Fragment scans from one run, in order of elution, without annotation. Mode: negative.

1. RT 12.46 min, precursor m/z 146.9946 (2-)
+, below 15%: 57.033, 101.023. ++, 15-50%: 85.028, 103.039. +++, above 50% of base peak: 129.019.

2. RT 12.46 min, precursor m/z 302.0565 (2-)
+, below 15%: 58.934, 76.143, 76.202, 77.940, 79.585, 83.242, 85.028, 87.211, 95.637, 96.223, 101.023, 121.784, 129.019, 172.030, 300.378. +++, above 50% of base peak: 302.057.

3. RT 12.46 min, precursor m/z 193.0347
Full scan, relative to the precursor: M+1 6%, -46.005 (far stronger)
+, below 15%: 57.033, 75.008, 80.089, 95.013, 99.008, 105.018, 107.879, 123.835, 129.018, 155.956, 155.969, 175.025. ++, 15-50%: 73.028, 85.028, 89.023, 101.023, 131.034, 133.013. +++, above 50% of base peak: 59.013, 71.013, 72.992, 103.003, 113.023, 193.035.

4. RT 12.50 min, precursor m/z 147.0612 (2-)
+, below 15%: 57.033, 101.023. ++, 15-50%: 85.028, 103.039. +++, above 50% of base peak: 129.019.

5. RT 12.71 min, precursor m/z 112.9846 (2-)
+, below 15%: 112.984. +++, above 50% of base peak: 68.995.

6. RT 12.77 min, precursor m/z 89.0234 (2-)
+, below 15%: 51.086, 58.938, 59.012, 70.698, 71.013, 77.947, 79.295, 82.037, 82.902, 86.365, 87.007, 96.231, 100.469, 107.882, 109.307. +++, above 50% of base peak: 89.023.

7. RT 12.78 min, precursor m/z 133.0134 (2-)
+, below 15%: 69.636, 70.700, 75.709, 75.787, 77.947, 79.192, 79.201, 82.121, 82.766, 82.872, 82.955, 86.896, 86.917, 95.647, 96.286, 104.590, 107.880, 121.786, 136.953, 136.965. ++, 15-50%: 89.023, 133.014. +++, above 50% of base peak: 75.008.

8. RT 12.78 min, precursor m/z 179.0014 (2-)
+, below 15%: 117.000, 135.011, 161.044. ++, 15-50%: 87.008, 179.002. +++, above 50% of base peak: 90.985.

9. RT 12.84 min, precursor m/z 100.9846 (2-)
+, below 15%: 54.126, 58.934, 64.976, 67.359, 67.363, 67.368, 67.372, 70.196, 70.220, 70.470, 72.563, 73.029, 73.404, 76.457, 76.462, 76.475, 76.517, 76.525, 79.889, 83.551, 86.364, 96.216, 96.224, 96.247, 107.877. +++, above 50% of base peak: 56.995, 60.992.

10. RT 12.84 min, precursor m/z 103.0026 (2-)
+, below 15%: 103.003. +++, above 50% of base peak: 59.013.

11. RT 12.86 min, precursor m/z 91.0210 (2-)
+, below 15%: 59.012, 59.966, 75.961. ++, 15-50%: 91.021. +++, above 50% of base peak: 74.990, 93.000.

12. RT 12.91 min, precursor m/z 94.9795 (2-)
++, 15-50%: 94.980. +++, above 50% of base peak: 76.969.

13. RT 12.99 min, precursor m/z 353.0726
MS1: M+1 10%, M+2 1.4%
+, below 15%: 57.033, 67.018, 87.008. ++, 15-50%: 173.009, 353.073. +++, above 50% of base peak: 111.008.

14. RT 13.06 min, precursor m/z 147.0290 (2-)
+, below 15%: 57.034, 87.007, 101.024. ++, 15-50%: 85.029, 103.039, 147.029. +++, above 50% of base peak: 129.019.

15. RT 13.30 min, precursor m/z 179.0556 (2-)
+, below 15%: 55.018, 59.013, 70.335, 70.699, 71.013, 73.029, 76.548, 76.587, 79.692, 83.013, 83.585, 83.653, 85.028, 86.365, 89.023, 90.985, 96.229, 97.028, 99.008, 101.023, 113.023, 117.018, 118.577, 125.024, 132.405, 133.819, 133.828, 141.018, 156.092, 159.029, 177.041, 184.420, 184.481. ++, 15-50%: 87.008, 161.045. +++, above 50% of base peak: 179.056.

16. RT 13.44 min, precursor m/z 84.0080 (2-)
+++, above 50% of base peak: 58.941, 64.260, 69.894, 70.885, 75.929, 77.948, 79.586, 96.232, 100.872.

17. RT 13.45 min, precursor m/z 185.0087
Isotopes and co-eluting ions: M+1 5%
+, below 15%: 67.018, 95.012, 139.002. +++, above 50% of base peak: 69.034.

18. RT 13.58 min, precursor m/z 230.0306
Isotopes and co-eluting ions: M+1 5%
+, below 15%: 71.013, 72.008, 77.946, 88.039, 107.883, 124.039. ++, 15-50%: 115.003, 212.021. +++, above 50% of base peak: 96.008, 114.019, 168.030, 230.031.

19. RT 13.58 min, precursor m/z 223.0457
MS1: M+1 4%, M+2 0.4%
+, below 15%: 53.045, 57.033, 71.093, 72.992, 75.984, 76.014, 81.033, 82.883, 83.047, 83.053, 83.082, 83.088, 85.029, 91.016, 91.052, 99.007, 105.907, 113.023, 117.018, 129.018, 143.033, 147.029, 148.968, 161.044, 205.015. ++, 15-50%: 125.024, 205.035. +++, above 50% of base peak: 223.046.

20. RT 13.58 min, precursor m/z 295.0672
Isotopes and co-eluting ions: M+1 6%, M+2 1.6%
+, below 15%: 59.013, 89.023, 111.008. ++, 15-50%: 71.013. +++, above 50% of base peak: 115.003, 295.068.

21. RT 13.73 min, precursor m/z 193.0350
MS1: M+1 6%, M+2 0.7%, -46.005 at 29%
+, below 15%: 57.033, 75.008, 87.008, 95.013, 99.008, 129.018, 157.014, 163.024, 175.024. ++, 15-50%: 73.028, 85.028, 89.023, 101.023, 103.003, 131.034, 133.013. +++, above 50% of base peak: 59.013, 71.013, 72.992, 113.024, 193.035.

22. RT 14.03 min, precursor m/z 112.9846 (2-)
+, below 15%: 112.984. +++, above 50% of base peak: 68.995.

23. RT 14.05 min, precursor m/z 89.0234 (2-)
+, below 15%: 51.785, 59.013, 61.472, 64.417, 64.932, 67.254, 67.300, 70.017, 70.031, 70.086, 70.472, 71.013, 71.221, 72.962, 73.101, 73.170, 76.188, 76.252, 79.611, 79.656, 83.456, 96.228, 100.746, 103.571, 107.880. +++, above 50% of base peak: 89.023.

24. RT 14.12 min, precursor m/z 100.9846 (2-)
+, below 15%: 51.408, 58.943, 64.421, 69.389, 69.832, 69.931, 72.896, 75.965, 76.220, 77.951, 79.478, 79.645, 91.104, 91.278, 91.407, 97.997. +++, above 50% of base peak: 56.995, 60.992.

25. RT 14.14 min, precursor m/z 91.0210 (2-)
+, below 15%: 59.966, 75.961. ++, 15-50%: 91.021. +++, above 50% of base peak: 74.990, 93.000.

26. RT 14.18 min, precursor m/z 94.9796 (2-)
++, 15-50%: 94.980. +++, above 50% of base peak: 76.969.

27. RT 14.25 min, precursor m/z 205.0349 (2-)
+, below 15%: 71.049, 87.008, 99.044, 101.023, 187.025. ++, 15-50%: 205.035. +++, above 50% of base peak: 125.023.

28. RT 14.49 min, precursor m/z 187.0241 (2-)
+, below 15%: 187.024. ++, 15-50%: 125.023, 143.034. +++, above 50% of base peak: 99.044.

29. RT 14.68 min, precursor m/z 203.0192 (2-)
+, below 15%: 54.131, 58.940, 63.900, 64.420, 70.206, 70.702, 72.992, 73.224, 76.394, 76.440, 76.514, 77.949, 79.018, 85.029, 86.371, 87.007, 91.780, 95.012, 96.234, 115.003, 121.797, 123.008, 124.180, 129.018, 139.948, 141.018, 141.055, 156.056, 159.029, 185.044, 190.364, 220.667. ++, 15-50%: 69.033, 71.013, 97.028. +++, above 50% of base peak: 203.019.

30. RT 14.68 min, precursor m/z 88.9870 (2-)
+, below 15%: 52.739, 58.937, 59.013, 64.112, 64.417, 67.363, 70.107, 70.246, 70.699, 71.013, 73.603, 73.696, 77.946, 86.367, 87.008, 92.101, 101.735. +++, above 50% of base peak: 60.992, 88.987.

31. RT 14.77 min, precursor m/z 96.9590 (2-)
+, below 15%: 76.969, 78.966, 79.956. ++, 15-50%: 78.958. +++, above 50% of base peak: 96.959.

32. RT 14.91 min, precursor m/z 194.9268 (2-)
+, below 15%: 194.927. +++, above 50% of base peak: 96.959.

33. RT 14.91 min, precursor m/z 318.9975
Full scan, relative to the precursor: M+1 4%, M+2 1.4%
+, below 15%: 79.956, 129.018, 221.030. +++, above 50% of base peak: 96.959.

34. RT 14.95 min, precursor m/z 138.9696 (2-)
++, 15-50%: 138.970. +++, above 50% of base peak: 79.956, 94.980.

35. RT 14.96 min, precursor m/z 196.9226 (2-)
+, below 15%: 116.927, 153.018, 196.921. ++, 15-50%: 98.963. +++, above 50% of base peak: 96.959, 98.955.

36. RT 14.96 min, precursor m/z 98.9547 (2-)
+, below 15%: 70.095, 70.115, 76.343, 77.951, 79.956, 81.952, 83.445, 83.518, 91.539, 96.238, 107.890. +++, above 50% of base peak: 98.954.

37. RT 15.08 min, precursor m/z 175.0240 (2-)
+, below 15%: 69.033, 71.013, 87.044, 113.023, 131.034, 156.926. ++, 15-50%: 175.024. +++, above 50% of base peak: 157.014.

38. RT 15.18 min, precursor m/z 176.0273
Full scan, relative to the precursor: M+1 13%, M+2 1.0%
+, below 15%: 69.034, 70.037, 87.044, 88.047, 114.027, 132.037. ++, 15-50%: 176.028. +++, above 50% of base peak: 158.017.

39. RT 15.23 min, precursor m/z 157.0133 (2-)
+, below 15%: 85.028, 90.970. ++, 15-50%: 71.013, 113.023, 157.014. +++, above 50% of base peak: 69.033.

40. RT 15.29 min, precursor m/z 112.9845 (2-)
+, below 15%: 112.984. +++, above 50% of base peak: 68.995.

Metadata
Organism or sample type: Homo sapiens
Instrument: Thermo Q Exactive HF hybrid Orbitrap
Sample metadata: time: infancy; clinical group: peanut allergic; material: feces; allergic infant: Allergic infant; chromatography: HILIC; SeQuant ZIC-pHILIC (150 x 2.1 mm,5um)
Title: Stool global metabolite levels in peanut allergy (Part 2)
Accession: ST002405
